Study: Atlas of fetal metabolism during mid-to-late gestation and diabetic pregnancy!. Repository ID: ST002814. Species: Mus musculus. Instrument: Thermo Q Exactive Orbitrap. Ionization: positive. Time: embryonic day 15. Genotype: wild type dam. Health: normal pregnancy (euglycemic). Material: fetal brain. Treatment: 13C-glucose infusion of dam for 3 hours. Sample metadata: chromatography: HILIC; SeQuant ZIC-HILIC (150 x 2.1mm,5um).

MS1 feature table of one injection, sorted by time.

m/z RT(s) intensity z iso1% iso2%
816.7841 1003 3.3e4 - - -
502.8374 1003 3.1e4 - - -
418.8555 1003 3.0e4 - - -
128.9690 1003 3.0e4 - - -
396.8474 1003 2.9e4 - - -
128.9919 1003 2.9e4 - - -
480.8555 1003 2.6e4 - - -
670.8015 1003 2.5e4 - - -
900.7661 1003 2.4e4 - - -
84.9117 1003 2.3e4 - - -
440.8376 1003 2.2e4 - - -
586.8195 1003 2.1e4 - - -
626.8378 1003 2.1e4 - - -
462.8193 1003 2.1e4 - - -
710.8193 1003 1.9e4 - - -
524.8194 1003 1.5e4 - - -
754.7829 1003 1.3e4 - - -
168.9696 1003 1.2e4 - - -
608.7974 1003 1.1e4 - - -
714.7661 1003 9.6e3 - - -
86.9090 1003 9.1e3 - - -
312.8911 1006 1.4e5 - - -
334.8730 1006 1.0e5 - - -
290.8834 1006 9.9e4 - - -
396.8733 1006 6.9e4 - - -
290.9093 1006 6.2e4 - - -
356.8548 1006 4.9e4 - - -
186.9177 1006 4.6e4 - - -
374.8914 1006 4.3e4 - - -
268.9015 1006 2.6e4 - - -
458.8736 1006 2.1e4 - - -
252.8892 1006 1.5e4 - - -
630.7855 1006 1.0e4 - - -
228.0062 1006 1.0e4 - - -
306.8573 1010 7.3e4 - - -
350.8469 1010 7.3e4 - - -
228.9093 1010 6.6e4 - - -
412.8472 1010 5.1e4 - - -
558.8297 1010 5.0e4 - - -
144.9460 1010 3.7e4 - - -
144.8804 1010 2.5e4 - - -
144.9226 1010 2.4e4 - - -
144.9096 1010 2.1e4 - - -
144.9213 1010 2.0e4 - - -
272.0322 1010 2.0e4 - - -
474.8475 1010 1.7e4 - - -
224.9119 1010 1.7e4 - - -
202.9174 1010 1.2e4 - - -
266.8649 1013 2.0e5 - - -
328.8651 1013 1.1e5 - - -
202.8916 1013 8.8e4 - - -
366.8208 1013 5.8e4 - - -
322.8313 1013 5.7e4 - - -
428.8212 1013 5.3e4 - - -
574.8036 1013 4.8e4 - - -
144.9074 1013 3.3e4 - - -
390.8652 1013 3.1e4 - - -
268.8629 1013 3.0e4 - - -
144.9730 1013 2.9e4 - - -
712.7151 1013 2.8e4 - - -
490.8212 1013 2.4e4 - - -
388.8024 1013 2.1e4 - - -
324.8293 1013 1.3e4 - - -
136.9460 1013 1.3e4 - - -
246.8814 1013 1.3e4 - - -
78.9746 1013 1.2e4 - - -
282.8388 1016 2.4e5 - - -
122.9455 1016 2.2e5 - - -
344.8389 1016 1.2e5 - - -
306.8832 1016 8.4e4 - - -
244.8831 1016 7.7e4 - - -
444.7950 1016 7.0e4 - - -
80.9543 1016 6.7e4 - - -
382.7948 1016 5.8e4 - - -
590.7775 1016 5.4e4 - - -
284.8369 1016 5.1e4 - - -
160.8797 1016 4.5e4 - - -
406.8393 1016 4.1e4 - - -
160.9545 1016 3.9e4 - - -
628.7331 1016 3.3e4 - - -
346.8369 1016 3.0e4 - - -
728.6893 1016 3.0e4 - - -
828.6443 1016 2.1e4 - - -
528.7773 1016 2.0e4 - - -
690.7324 1016 1.9e4 - - -
384.7927 1016 1.8e4 - - -
124.9436 1016 1.8e4 - - -
592.7756 1016 1.6e4 - - -
666.6882 1016 1.5e4 - - -
340.8032 1016 1.4e4 - - -
404.7767 1016 1.3e4 - - -
790.6885 1016 1.2e4 - - -
78.9639 1016 1.1e4 - - -
546.7493 1016 9.4e3 - - -
160.8737 1016 8.4e3 - - -
299.3048 1016 7.0e3 - - -
322.8571 1020 2.0e5 - - -
218.8654 1020 1.3e5 - - -
262.8551 1020 7.8e4 - - -
606.7513 1020 7.1e4 - - -
362.8106 1020 6.1e4 - - -
338.8050 1020 4.4e4 - - -
644.7072 1020 4.0e4 - - -
506.7953 1020 3.8e4 - - -
94.9195 1020 3.8e4 - - -
744.6627 1020 3.4e4 1 39 43
544.7512 1020 2.9e4 - - -
222.9013 1020 2.7e4 - - -
706.7065 1020 2.4e4 - - -
608.7494 1020 2.4e4 - - -
164.8973 1020 2.2e4 - - -
646.7055 1020 2.2e4 - - -
806.6632 1020 2.0e4 - - -
446.7929 1020 1.9e4 - - -
928.6012 1020 1.7e4 - - -
94.9263 1020 1.7e4 - - -
782.6176 1020 1.4e4 - - -
582.7071 1020 1.4e4 - - -
420.7509 1020 1.3e4 - - -
708.7051 1020 1.3e4 - - -
198.8982 1020 1.2e4 - - -
633.7155 1020 1.2e4 - - -
508.7936 1020 1.2e4 - - -
766.6434 1020 1.1e4 - - -
682.6612 1020 1.1e4 - - -
726.6825 1020 1.1e4 - - -
866.5984 1020 9.7e3 - - -
200.9206 1020 8.9e3 - - -
808.6608 1020 8.0e3 - - -
360.8128 1023 2.0e5 - - -
140.9173 1023 1.3e5 - - -
622.7251 1023 9.8e4 - - -
79.9902 1023 9.3e4 - - -
460.7689 1023 8.8e4 - - -
422.8131 1023 8.0e4 - - -
522.7694 1023 6.8e4 - - -
398.7688 1023 6.4e4 - - -
176.8130 1023 5.0e4 - - -
660.6809 1023 5.0e4 1 26 56
176.8480 1023 4.9e4 - - -
176.8670 1023 4.7e4 - - -
240.8732 1023 4.3e4 - - -
324.8548 1023 4.1e4 - - -
137.9801 1023 4.1e4 - - -
624.7235 1023 4.0e4 1 33 33
354.7788 1023 3.9e4 - - -
560.7249 1023 3.6e4 - - -
722.6802 1023 3.4e4 - - -
760.6365 1023 3.2e4 1 32 57
462.7669 1023 3.2e4 - - -
524.7674 1023 3.1e4 - - -
160.8939 1023 3.0e4 - - -
424.8110 1023 2.7e4 - - -
160.8770 1023 2.5e4 - - -
822.6370 1023 2.3e4 - - -
724.6802 1023 1.9e4 - - -
421.1723 1023 1.8e4 - - -
860.5928 1023 1.8e4 - - -
844.6190 1023 1.8e4 - - -
98.9261 1023 1.7e4 - - -
562.7231 1023 1.7e4 - - -
944.5758 1023 1.5e4 - - -
733.6704 1023 1.3e4 1 60 -
436.7238 1023 1.3e4 - - -
482.7517 1023 1.3e4 - - -
176.9068 1023 1.2e4 - - -
356.7768 1023 1.2e4 - - -
578.6969 1023 1.2e4 - - -
683.6931 1023 1.2e4 - - -
882.5737 1023 1.2e4 - - -
684.6925 1023 1.2e4 - - -
81.9883 1023 1.1e4 - - -
160.8919 1023 1.0e4 - - -
664.6791 1023 9.6e3 - - -
302.8088 1023 9.4e3 - - -
249.9449 1023 9.3e3 - - -
332.1612 1023 8.9e3 - - -
800.5890 1023 8.6e3 - - -
826.6377 1023 8.2e3 - - -
652.6925 1023 7.6e3 - - -
351.1305 1023 7.5e3 - - -
610.7023 1023 7.2e3 - - -
752.6466 1023 7.0e3 - - -
653.6924 1023 7.0e3 - - -
376.7868 1027 2.1e5 - - -
314.7865 1027 1.9e5 - - -
238.8751 1027 1.9e5 - - -
438.7871 1027 1.2e5 - - -
288.0061 1027 1.1e5 - - -
180.8711 1027 9.3e4 - - -
476.7430 1027 8.9e4 - - -
243.9800 1027 8.6e4 - - -
234.8394 1027 7.8e4 - - -
378.7847 1027 7.5e4 - - -
538.7432 1027 6.6e4 - - -
638.6989 1027 6.5e4 - - -
277.0942 1027 6.2e4 1 12 -
198.9224 1027 6.2e4 - - -
316.7845 1027 6.0e4 - - -
440.7850 1027 4.4e4 - - -
160.9230 1027 4.2e4 - - -
94.9399 1027 4.2e4 - - -
94.9542 1027 4.0e4 - - -
640.6973 1027 3.9e4 1 40 37
478.7410 1027 3.8e4 - - -
414.7431 1027 3.8e4 - - -
676.6551 1027 3.0e4 - - -
370.7530 1027 2.8e4 - - -
540.7415 1027 2.7e4 - - -
738.6535 1027 2.6e4 - - -
576.6988 1027 2.2e4 - - -
94.9330 1027 1.9e4 - - -
400.7667 1027 1.8e4 - - -
280.8271 1027 1.7e4 - - -
776.6102 1027 1.6e4 - - -
290.0039 1027 1.6e4 - - -
678.6534 1027 1.6e4 - - -
740.6535 1027 1.5e4 1 58 81
846.6183 1027 1.4e4 - - -
416.7407 1027 1.4e4 - - -
245.9783 1027 1.4e4 - - -
798.5915 1027 1.4e4 - - -
240.8858 1027 1.4e4 - - -
784.6486 1027 1.4e4 - - -
380.7830 1027 1.3e4 - - -
824.6356 1027 1.3e4 - - -
692.6801 1027 1.3e4 - - -
838.6102 1027 1.3e4 - - -
157.9793 1027 1.3e4 - - -
792.6357 1027 1.2e4 - - -
691.6801 1027 1.2e4 - - -
876.5666 1027 1.1e4 - - -
698.6371 1027 1.1e4 - - -
498.7248 1027 1.1e4 - - -
702.6700 1027 1.0e4 - - -
898.5477 1027 9.7e3 - - -
922.5932 1027 9.4e3 - - -
634.7149 1027 8.8e3 - - -
350.0063 1027 8.7e3 - - -
960.5482 1027 8.4e3 - - -
138.9623 1027 8.0e3 - - -
803.6260 1027 7.9e3 - - -
220.8636 1027 7.4e3 - - -
680.6531 1027 6.6e3 - - -
176.8116 1030 4.6e4 - - -
232.0399 1030 4.3e4 - - -
172.9191 1030 3.2e4 - - -
153.9575 1030 2.3e4 - - -
212.0108 1030 2.2e4 - - -
89.0690 1030 1.8e4 - - -
143.9265 1030 1.4e4 - - -
216.9088 1030 1.3e4 - - -
112.9314 1030 1.3e4 - - -
260.8982 1030 1.0e4 - - -
250.1543 1030 9.0e3 - - -
351.0983 1030 8.6e3 - - -
212.1032 1034 1.7e4 - - -
703.6707 1037 8.6e3 - - -
612.7592 1037 6.8e3 - - -
466.7772 1037 6.4e3 - - -
122.0063 1041 5.2e3 - - -
142.0053 1041 4.9e3 - - -
566.7328 1044 5.4e3 - - -
350.8471 1044 4.6e3 - - -
118.1203 1051 8.0e3 - - -
128.0706 1051 5.9e3 - - -
198.1232 1055 5.2e3 - - -
99.0556 1055 4.4e3 - - -
185.1535 1055 4.4e3 - - -
250.0640 1058 5.7e3 - - -
250.0073 1058 5.6e3 - - -
280.2626 1058 4.3e3 - - -
336.8097 1062 1.7e4 - - -
418.7550 1062 9.5e3 - - -
402.7814 1062 6.3e3 - - -
118.0502 1062 6.1e3 - - -
456.7210 1062 5.1e3 - - -
250.8069 1062 5.0e3 - - -
300.2009 1062 4.3e3 - - -
212.1310 1065 2.3e4 - - -
254.8644 1065 2.3e4 - - -
290.8315 1065 1.9e4 - - -
372.7772 1065 1.4e4 - - -
454.7232 1065 1.1e4 - - -
536.6683 1065 8.3e3 - - -
374.7747 1065 7.4e3 - - -
280.8438 1065 5.8e3 - - -
250.8428 1068 2.8e4 - - -
234.8651 1068 2.6e4 - - -
332.7880 1068 1.5e4 - - -
438.7493 1068 1.3e4 - - -
320.8360 1068 1.2e4 - - -
236.8629 1068 1.1e4 - - -
212.8515 1068 1.1e4 - - -
332.8412 1068 9.3e3 - - -
292.8297 1068 6.6e3 - - -
118.0724 1068 6.5e3 - - -
387.9624 1068 5.6e3 - - -
101.0713 1068 4.9e3 - - -
212.9115 1068 4.6e3 - - -
129.0658 1068 4.6e3 - - -
356.8030 1072 1.7e4 - - -
316.8146 1072 1.6e4 - - -
520.6932 1072 9.2e3 - - -
154.9177 1072 8.7e3 - - -
422.7749 1072 8.5e3 - - -
440.7461 1072 6.2e3 - - -
358.8007 1072 6.2e3 - - -
252.8406 1072 5.7e3 - - -
294.8853 1072 5.5e3 - - -
200.1832 1072 5.4e3 - - -
212.0692 1072 5.3e3 - - -
183.1014 1072 5.1e3 - - -
370.2327 1072 4.4e3 - - -
138.9809 1072 4.3e3 - - -
174.1487 1072 4.3e3 - - -
152.9199 1076 3.4e4 - - -
274.8577 1076 2.0e4 - - -
238.8906 1076 1.6e4 - - -
174.8957 1076 1.2e4 - - -
250.8964 1076 1.1e4 - - -
410.8184 1076 8.4e3 - - -
276.8555 1076 7.1e3 - - -
235.9027 1076 6.7e3 - - -
306.8580 1076 6.0e3 - - -
282.8801 1076 5.9e3 - - -
342.8265 1076 5.3e3 - - -
447.3456 1076 4.5e3 - - -
220.1772 1076 3.5e3 - - -
218.8912 1079 3.8e4 - - -
194.8767 1079 3.1e4 - - -
220.8893 1079 1.2e4 - - -
372.8626 1079 7.9e3 - - -
200.9349 1079 7.9e3 - - -
316.8671 1079 7.6e3 - - -
328.8735 1079 6.2e3 - - -
244.9247 1079 5.8e3 - - -
266.9066 1079 4.6e3 - - -
200.1642 1079 4.1e3 - - -
186.9180 1079 3.8e3 - - -
212.1277 1082 4.5e4 - - -
142.0264 1082 3.1e4 - - -
234.8694 1082 2.8e4 - - -
156.9453 1082 2.0e4 - - -
258.8838 1082 1.9e4 - - -
289.9333 1082 1.7e4 - - -
300.8406 1082 1.4e4 - - -
211.9568 1082 1.3e4 - - -
234.9222 1082 1.2e4 - - -
196.8780 1082 1.2e4 - - -
394.8451 1082 1.1e4 - - -
235.9565 1082 1.1e4 - - -
222.9167 1082 1.0e4 - - -
218.0421 1082 8.1e3 - - -
118.1003 1082 7.0e3 - - -
454.8118 1082 7.0e3 - - -
212.9406 1082 6.7e3 - - -
406.8004 1082 6.7e3 - - -
228.0063 1082 6.2e3 - - -
278.9116 1082 6.0e3 - - -
235.1169 1082 5.6e3 - - -
350.8472 1082 5.5e3 - - -
215.9692 1082 5.2e3 - - -
113.0711 1082 3.9e3 - - -
412.8470 1082 3.8e3 - - -
156.9805 1082 3.3e3 - - -
209.0685 1086 6.7e4 1 8 8
184.9198 1086 5.5e4 - - -
202.9176 1086 3.7e4 1 16 24
178.9027 1086 2.9e4 - - -
136.9461 1086 2.8e4 - - -
219.9291 1086 1.4e4 - - -
158.9218 1086 1.1e4 - - -
312.8993 1086 1.1e4 - - -
180.9038 1086 1.1e4 - - -
250.8910 1086 9.8e3 - - -
290.9171 1086 8.0e3 - - -
175.1188 1086 7.6e3 - - -
308.8812 1086 7.3e3 - - -
118.0525 1086 6.3e3 - - -
138.9438 1086 5.9e3 - - -
134.0809 1086 5.2e3 - - -
152.9235 1086 5.1e3 - - -
228.9097 1086 4.5e3 - - -
299.3047 1086 3.9e3 - - -
218.8953 1090 2.9e4 - - -
242.9098 1090 1.5e4 - - -
284.8667 1090 1.0e4 - - -
356.8888 1090 9.9e3 - - -
434.8667 1090 9.2e3 - - -
390.8763 1090 8.9e3 - - -
438.8380 1090 8.7e3 - - -
367.9104 1090 7.0e3 - - -
312.8908 1090 5.2e3 - - -
400.8798 1090 5.1e3 - - -
276.8855 1090 5.1e3 - - -
198.0070 1090 4.9e3 - - -
116.1071 1090 3.3e3 - - -
212.0123 1093 4.1e4 - - -
378.8722 1093 8.3e3 - - -
